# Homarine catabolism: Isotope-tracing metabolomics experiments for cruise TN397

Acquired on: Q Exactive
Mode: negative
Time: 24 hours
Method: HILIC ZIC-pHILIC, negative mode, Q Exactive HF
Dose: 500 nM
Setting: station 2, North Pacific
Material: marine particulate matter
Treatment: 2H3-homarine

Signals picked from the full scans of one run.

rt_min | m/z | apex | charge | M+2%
3.13 | 126.0298 | 6.6e4 | - | -
3.13 | 100.0029 | 6.6e4 | - | -
3.13 | 93.0194 | 5.7e4 | - | -
3.13 | 96.0444 | 4.6e4 | - | -
3.14 | 152.0458 | 1.1e5 | - | -
3.14 | 93.0447 | 9.2e4 | - | -
3.14 | 213.0888 | 8.3e4 | - | -
3.14 | 123.0189 | 8.0e4 | - | -
3.14 | 139.0504 | 7.3e4 | - | -
3.14 | 101.0345 | 7.3e4 | - | -
3.14 | 91.0389 | 6.9e4 | - | -
3.14 | 112.0142 | 6.4e4 | - | -
3.14 | 96.0192 | 6.2e4 | - | -
3.14 | 176.0823 | 5.3e4 | - | -
3.14 | 205.0718 | 5.1e4 | - | -
3.14 | 105.9824 | 4.8e4 | - | -
3.14 | 151.0391 | 4.8e4 | - | -
3.14 | 115.0029 | 3.9e4 | - | -
3.17 | 192.9130 | 1.7e5 | - | -
3.19 | 61.0270 | 1.1e5 | - | -
3.19 | 164.0822 | 8.7e4 | - | -
3.19 | 134.0462 | 8.1e4 | - | -
3.19 | 142.0401 | 7.3e4 | - | -
3.19 | 238.1276 | 5.7e4 | - | -
3.19 | 132.8667 | 4.0e4 | - | -
3.20 | 194.9100 | 8.9e4 | - | -
3.20 | 160.9718 | 8.4e4 | - | -
3.20 | 178.0265 | 7.9e4 | - | -
3.20 | 187.1084 | 7.8e4 | - | -
3.20 | 228.0696 | 5.5e4 | - | -
3.20 | 78.9177 | 5.1e4 | - | -
3.20 | 113.0233 | 4.3e4 | - | -
3.20 | 226.9714 | 4.2e4 | - | -
3.22 | 248.7661 | 7.4e4 | - | -
3.24 | 156.0558 | 9.0e4 | - | -
3.24 | 183.0670 | 5.9e4 | - | -
3.25 | 110.9747 | 2.0e5 | - | -
3.27 | 187.0733 | 6.1e4 | - | -
3.27 | 93.0276 | 6.0e4 | - | -
3.27 | 117.0448 | 5.7e4 | - | -
